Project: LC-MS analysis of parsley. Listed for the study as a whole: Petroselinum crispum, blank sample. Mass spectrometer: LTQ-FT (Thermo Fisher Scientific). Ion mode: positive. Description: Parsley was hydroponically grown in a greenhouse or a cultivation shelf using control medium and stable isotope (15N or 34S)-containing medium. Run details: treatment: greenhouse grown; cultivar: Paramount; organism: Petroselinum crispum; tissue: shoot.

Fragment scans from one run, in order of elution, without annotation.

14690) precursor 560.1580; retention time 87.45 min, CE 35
- 203.044 <5>
- 323.151 <11>
- 357.043 <11>
- 391.056 <21>
- 424.933 <24>
- 425.785 <3>
- 433.731 <5>
- 457.988 <6>
- 491.980 <24>
- 526.064 <100>

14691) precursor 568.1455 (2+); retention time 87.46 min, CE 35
- 202.969 <26>
- 330.988 <35>
- 364.858 <35>
- 399.004 <74>
- 432.445 <15>
- 433.072 <100>
- 533.419 <30>
- 534.085 <45>
- 795.894 <24>
- 796.902 <45>

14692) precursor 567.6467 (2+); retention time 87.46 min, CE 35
- 203.005 <29>
- 270.986 <16>
- 330.474 <22>
- 364.392 <23>
- 398.495 <24>
- 432.348 <28>
- 499.417 <22>
- 533.584 <100>
- 727.956 <13>
- 795.996 <48>

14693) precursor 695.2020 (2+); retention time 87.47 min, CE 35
- 330.934 <2>
- 475.299 <1>
- 481.412 <2>
- 526.009 <4>
- 560.063 <100>
- 594.635 <1>
- 634.386 <1>
- 635.596 <2>
- 676.379 <3>
- 677.332 <2>

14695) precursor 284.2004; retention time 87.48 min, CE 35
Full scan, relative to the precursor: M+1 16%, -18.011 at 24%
- 129.971 <24>
- 155.958 <30>
- 157.002 <100>
- 158.092 <9>
- 186.091 <13>
- 199.078 <8>
- 200.156 <15>
- 256.175 <33>
- 266.133 <7>
- 284.202 <17>

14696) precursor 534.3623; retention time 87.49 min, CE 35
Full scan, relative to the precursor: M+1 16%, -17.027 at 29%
- 263.034 <13>
- 321.124 <14>
- 398.815 <23>
- 433.164 <31>
- 434.060 <21>
- 457.375 <14>
- 465.793 <33>
- 475.325 <21>
- 499.516 <14>
- 516.443 <100>

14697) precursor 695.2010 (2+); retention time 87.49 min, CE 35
- 526.081 <2>
- 560.082 <100>

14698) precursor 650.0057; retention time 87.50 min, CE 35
- 271.148 <50>
- 287.206 <40>
- 342.929 <39>
- 469.488 <40>
- 491.423 <54>
- 519.455 <59>
- 589.446 <45>
- 593.044 <41>
- 631.289 <100>
- 632.172 <95>

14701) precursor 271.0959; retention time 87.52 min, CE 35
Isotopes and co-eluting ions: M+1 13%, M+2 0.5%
- 203.015 <100>

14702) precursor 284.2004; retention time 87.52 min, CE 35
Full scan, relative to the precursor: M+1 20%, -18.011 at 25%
- 130.010 <18>
- 156.003 <25>
- 157.000 <100>
- 158.113 <6>
- 168.120 <5>
- 186.025 <12>
- 199.193 <6>
- 200.207 <10>
- 256.232 <33>
- 266.232 <7>

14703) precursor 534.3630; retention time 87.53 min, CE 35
- 184.063 <36>
- 398.808 <18>
- 403.199 <18>
- 432.932 <25>
- 475.322 <22>
- 476.169 <15>
- 499.656 <58>
- 502.185 <24>
- 516.415 <100>
- 517.234 <26>

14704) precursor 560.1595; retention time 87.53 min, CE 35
- 203.120 <4>
- 323.061 <10>
- 356.987 <10>
- 390.944 <14>
- 399.170 <3>
- 399.834 <3>
- 424.938 <20>
- 457.852 <3>
- 492.049 <29>
- 526.051 <100>

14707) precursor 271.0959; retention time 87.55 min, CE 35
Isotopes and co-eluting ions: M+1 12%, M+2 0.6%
- 202.987 <100>

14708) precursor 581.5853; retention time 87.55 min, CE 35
- 393.436 <52>
- 407.163 <37>
- 417.317 <29>
- 448.803 <29>
- 493.381 <44>
- 503.393 <31>
- 521.394 <60>
- 523.137 <31>
- 547.206 <30>
- 563.345 <100>

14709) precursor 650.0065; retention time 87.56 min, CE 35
- 461.222 <15>
- 478.180 <17>
- 480.543 <18>
- 537.386 <15>
- 575.401 <23>
- 578.109 <19>
- 589.115 <27>
- 593.469 <27>
- 631.439 <100>
- 632.391 <35>

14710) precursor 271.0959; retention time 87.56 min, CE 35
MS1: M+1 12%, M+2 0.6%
- 203.017 <100>

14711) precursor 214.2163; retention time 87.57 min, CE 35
- 71.085 <1>
- 73.973 <1>
- 88.029 <14>
- 102.092 <3>
- 144.066 <100>
- 158.135 <8>
- 172.149 <6>

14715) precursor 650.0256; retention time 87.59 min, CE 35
- 271.034 <28>
- 289.059 <14>
- 375.320 <16>
- 391.095 <17>
- 407.311 <21>
- 491.543 <18>
- 589.408 <20>
- 593.323 <16>
- 631.393 <100>
- 632.403 <14>

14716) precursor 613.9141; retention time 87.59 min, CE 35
- 362.272 <33>
- 367.119 <46>
- 439.243 <29>
- 478.226 <99>
- 483.291 <39>
- 511.756 <36>
- 553.514 <73>
- 577.349 <35>
- 595.426 <100>
- 596.439 <35>

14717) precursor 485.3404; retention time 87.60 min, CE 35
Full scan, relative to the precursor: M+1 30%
- 232.978 <23>
- 245.179 <25>
- 341.059 <24>
- 343.326 <50>
- 357.176 <36>
- 359.374 <44>
- 387.300 <37>
- 401.359 <32>
- 457.326 <59>
- 467.373 <100>

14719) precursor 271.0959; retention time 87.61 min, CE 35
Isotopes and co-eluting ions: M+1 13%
- 203.038 <47>
- 204.025 <100>

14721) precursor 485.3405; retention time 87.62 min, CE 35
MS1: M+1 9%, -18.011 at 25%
- 343.328 <28>
- 357.243 <26>
- 359.276 <27>
- 373.273 <16>
- 386.340 <19>
- 387.311 <32>
- 401.223 <22>
- 429.398 <23>
- 457.437 <61>
- 467.382 <100>

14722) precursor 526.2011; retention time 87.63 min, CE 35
- 323.891 <16>
- 398.349 <38>
- 412.288 <49>
- 470.381 <16>
- 480.545 <22>
- 492.323 <13>
- 497.825 <13>
- 498.481 <34>
- 507.786 <28>
- 508.451 <100>

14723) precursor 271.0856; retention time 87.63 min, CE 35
- 202.992 <100>

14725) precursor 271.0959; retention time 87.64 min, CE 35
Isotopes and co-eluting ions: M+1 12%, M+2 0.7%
- 202.993 <48>
- 203.998 <100>

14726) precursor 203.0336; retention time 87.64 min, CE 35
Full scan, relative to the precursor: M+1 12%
- 118.973 <2>
- 130.986 <23>
- 147.007 <43>
- 158.932 <100>
- 174.951 <32>

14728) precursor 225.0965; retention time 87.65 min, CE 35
- 116.931 <15>
- 129.061 <24>
- 140.978 <59>
- 152.990 <22>
- 154.044 <27>
- 155.012 <100>
- 168.033 <16>
- 169.092 <70>
- 183.037 <40>
- 197.110 <19>

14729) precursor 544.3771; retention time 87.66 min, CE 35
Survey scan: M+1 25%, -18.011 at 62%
- 285.232 <7>
- 410.208 <11>
- 416.381 <28>
- 418.288 <9>
- 485.440 <12>
- 491.318 <6>
- 498.365 <18>
- 508.369 <10>
- 526.411 <100>
- 527.434 <12>

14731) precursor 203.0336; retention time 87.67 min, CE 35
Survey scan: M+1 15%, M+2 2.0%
- 102.991 <1>
- 118.923 <2>
- 130.951 <20>
- 147.030 <48>
- 158.934 <100>
- 175.002 <32>

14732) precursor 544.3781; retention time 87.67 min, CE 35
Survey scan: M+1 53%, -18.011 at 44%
- 357.217 <10>
- 398.381 <14>
- 408.961 <17>
- 416.375 <24>
- 434.286 <13>
- 485.393 <30>
- 498.506 <14>
- 508.521 <12>
- 526.440 <100>
- 527.355 <16>

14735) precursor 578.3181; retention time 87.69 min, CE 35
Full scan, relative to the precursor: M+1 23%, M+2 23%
- 165.006 <19>
- 176.955 <35>
- 209.027 <16>
- 221.047 <37>
- 237.082 <100>
- 253.042 <17>
- 265.021 <50>
- 281.001 <27>
- 309.007 <32>
- 470.961 <47>

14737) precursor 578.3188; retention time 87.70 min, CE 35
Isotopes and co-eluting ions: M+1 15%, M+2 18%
- 177.024 <40>
- 209.030 <24>
- 220.958 <57>
- 237.090 <100>
- 253.039 <25>
- 264.995 <70>
- 280.887 <29>
- 309.054 <42>
- 468.956 <20>
- 470.924 <55>

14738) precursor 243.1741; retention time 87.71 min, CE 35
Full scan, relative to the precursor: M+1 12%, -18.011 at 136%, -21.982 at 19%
- 80.964 <34>
- 90.992 <49>
- 117.022 <50>
- 131.082 <71>
- 144.980 <100>
- 159.088 <53>
- 173.130 <51>
- 201.145 <39>
- 215.128 <50>
- 228.045 <35>

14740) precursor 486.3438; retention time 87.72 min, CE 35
- 243.198 <14>
- 344.188 <22>
- 358.281 <21>
- 359.058 <17>
- 360.304 <28>
- 370.388 <14>
- 374.277 <16>
- 402.428 <20>
- 458.329 <56>
- 468.432 <100>

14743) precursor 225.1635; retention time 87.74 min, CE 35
- 117.006 <13>
- 129.003 <25>
- 141.031 <57>
- 153.017 <24>
- 154.007 <30>
- 155.029 <100>
- 167.055 <14>
- 168.058 <17>
- 169.041 <56>
- 183.074 <33>

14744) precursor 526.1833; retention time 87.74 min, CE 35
- 386.224 <13>
- 398.357 <36>
- 400.443 <22>
- 412.354 <35>
- 428.411 <13>
- 467.495 <15>
- 470.326 <26>
- 498.452 <32>
- 507.475 <18>
- 508.390 <100>

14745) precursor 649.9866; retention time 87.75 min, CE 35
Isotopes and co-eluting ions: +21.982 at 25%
- 271.132 <24>
- 475.385 <33>
- 479.343 <19>
- 508.552 <18>
- 517.236 <17>
- 575.232 <21>
- 593.407 <62>
- 603.434 <28>
- 631.354 <100>
- 632.404 <38>

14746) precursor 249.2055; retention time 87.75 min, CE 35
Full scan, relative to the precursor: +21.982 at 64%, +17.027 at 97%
- 123.058 <18>
- 172.877 <100>
- 191.060 <25>
- 193.082 <36>
- 207.081 <29>
- 217.098 <31>
- 221.170 <35>
- 229.060 <31>
- 231.295 <55>
- 233.967 <51>

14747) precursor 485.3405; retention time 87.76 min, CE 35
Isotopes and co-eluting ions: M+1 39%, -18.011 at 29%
- 260.157 <17>
- 343.244 <18>
- 344.178 <26>
- 359.232 <24>
- 360.374 <36>
- 369.956 <17>
- 388.308 <25>
- 400.291 <19>
- 458.509 <53>
- 468.315 <100>

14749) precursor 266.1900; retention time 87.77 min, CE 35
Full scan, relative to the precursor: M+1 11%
- 180.075 <26>
- 181.088 <52>
- 182.034 <89>
- 194.089 <72>
- 195.099 <100>
- 196.123 <49>
- 208.100 <41>
- 209.192 <20>
- 222.081 <19>
- 223.150 <14>

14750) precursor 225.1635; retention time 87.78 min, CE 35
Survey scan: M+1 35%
- 117.037 <14>
- 129.051 <25>
- 141.021 <56>
- 152.980 <26>
- 154.005 <36>
- 155.045 <100>
- 167.099 <12>
- 168.092 <15>
- 169.069 <59>
- 183.071 <32>

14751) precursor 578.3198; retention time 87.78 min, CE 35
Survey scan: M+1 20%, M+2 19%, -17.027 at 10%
- 177.048 <36>
- 220.947 <59>
- 237.019 <100>
- 238.129 <55>
- 264.941 <66>
- 266.033 <34>
- 308.865 <36>
- 470.487 <55>
- 471.124 <45>
- 471.959 <36>

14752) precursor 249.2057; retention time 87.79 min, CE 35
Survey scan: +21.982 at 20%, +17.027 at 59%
- 106.008 <37>
- 121.912 <53>
- 123.051 <67>
- 168.898 <25>
- 173.068 <100>
- 203.060 <41>
- 207.178 <26>
- 221.052 <32>
- 231.046 <78>
- 234.143 <27>

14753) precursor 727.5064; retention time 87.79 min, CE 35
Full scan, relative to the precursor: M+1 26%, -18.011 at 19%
- 431.205 <26>
- 461.227 <23>
- 598.761 <44>
- 599.492 <59>
- 601.425 <47>
- 615.560 <26>
- 671.470 <60>
- 699.635 <53>
- 709.004 <27>
- 709.674 <100>

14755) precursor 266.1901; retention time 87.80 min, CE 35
- 117.082 <31>
- 181.044 <50>
- 182.044 <88>
- 194.061 <77>
- 195.037 <100>
- 196.067 <56>
- 208.080 <45>
- 209.142 <28>
- 210.151 <19>
- 222.103 <20>

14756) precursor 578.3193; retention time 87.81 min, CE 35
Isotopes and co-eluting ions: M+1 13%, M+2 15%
- 177.029 <54>
- 221.009 <45>
- 237.056 <100>
- 238.038 <55>
- 252.905 <30>
- 264.921 <60>
- 280.998 <23>
- 309.014 <34>
- 470.877 <96>
- 471.932 <48>

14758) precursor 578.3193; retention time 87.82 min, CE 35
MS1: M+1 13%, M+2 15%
- 239.141 <38>
- 264.983 <31>
- 269.260 <33>
- 287.246 <100>
- 312.381 <47>
- 341.255 <100>
- 410.214 <85>
- 439.321 <35>
- 472.028 <31>
- 482.201 <40>

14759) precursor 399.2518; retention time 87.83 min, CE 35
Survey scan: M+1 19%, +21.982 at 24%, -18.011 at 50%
- 241.122 <12>
- 253.116 <13>
- 257.159 <12>
- 267.175 <26>
- 297.192 <14>
- 311.243 <12>
- 341.393 <16>
- 365.148 <13>
- 369.366 <11>
- 381.155 <100>

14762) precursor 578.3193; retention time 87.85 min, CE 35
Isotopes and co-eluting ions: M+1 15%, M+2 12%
- 238.169 <33>
- 239.088 <46>
- 287.252 <100>
- 341.272 <100>
- 410.165 <90>
- 439.345 <32>
- 470.949 <37>
- 471.967 <34>
- 472.968 <39>
- 482.239 <45>

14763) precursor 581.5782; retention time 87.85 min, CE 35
- 239.235 <51>
- 287.118 <58>
- 288.230 <63>
- 309.027 <34>
- 312.047 <32>
- 341.195 <43>
- 342.244 <100>
- 411.267 <82>
- 474.125 <38>
- 563.284 <52>

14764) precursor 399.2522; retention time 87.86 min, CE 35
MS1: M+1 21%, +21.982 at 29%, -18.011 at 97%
- 209.159 <13>
- 253.147 <15>
- 255.127 <13>
- 267.126 <20>
- 279.123 <22>
- 339.143 <17>
- 341.172 <12>
- 353.281 <12>
- 371.414 <19>
- 381.173 <100>

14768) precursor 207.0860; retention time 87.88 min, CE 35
- 128.976 <28>
- 132.983 <41>
- 145.015 <26>
- 146.906 <30>
- 150.959 <67>
- 174.978 <17>
- 176.038 <100>
- 177.042 <31>
- 189.034 <77>
- 192.096 <21>

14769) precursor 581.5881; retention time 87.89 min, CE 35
- 239.099 <33>
- 287.096 <46>
- 288.131 <95>
- 341.239 <40>
- 342.246 <100>
- 393.210 <32>
- 411.312 <46>
- 440.395 <40>
- 473.827 <49>
- 563.332 <46>

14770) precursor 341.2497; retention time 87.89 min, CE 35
- 135.008 <4>
- 173.065 <3>
- 181.077 <11>
- 183.131 <3>
- 209.012 <3>
- 247.255 <4>
- 295.160 <3>
- 305.236 <5>
- 323.189 <100>
- 324.855 <3>

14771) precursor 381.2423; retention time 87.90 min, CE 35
- 185.110 <18>
- 209.132 <26>
- 213.076 <25>
- 239.208 <23>
- 281.048 <15>
- 287.277 <16>
- 305.275 <16>
- 321.172 <27>
- 323.185 <20>
- 363.349 <100>

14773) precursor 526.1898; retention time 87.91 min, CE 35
- 213.001 <30>
- 393.262 <24>
- 427.432 <22>
- 451.167 <22>
- 470.247 <31>
- 480.451 <30>
- 482.282 <48>
- 498.199 <30>
- 507.326 <41>
- 508.281 <100>

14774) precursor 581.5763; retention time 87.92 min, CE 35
- 287.222 <100>
- 288.181 <72>
- 341.397 <60>
- 342.294 <87>
- 410.106 <39>
- 411.261 <65>
- 440.401 <52>
- 483.174 <36>
- 521.503 <33>
- 563.191 <61>

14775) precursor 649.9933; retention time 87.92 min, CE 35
- 271.320 <38>
- 433.238 <26>
- 457.325 <16>
- 492.058 <23>
- 507.754 <17>
- 517.382 <18>
- 537.295 <16>
- 591.356 <22>
- 613.446 <16>
- 631.560 <100>

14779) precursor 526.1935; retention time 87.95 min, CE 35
- 398.744 <21>
- 466.242 <19>
- 480.236 <23>
- 482.562 <22>
- 496.258 <17>
- 498.340 <24>
- 507.245 <42>
- 508.292 <100>
- 509.276 <24>
- 510.338 <22>

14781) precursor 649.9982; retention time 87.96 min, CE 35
- 271.021 <28>
- 431.520 <47>
- 491.661 <27>
- 508.406 <64>
- 549.248 <25>
- 575.230 <29>
- 589.401 <81>
- 593.416 <57>
- 631.319 <100>
- 632.503 <84>
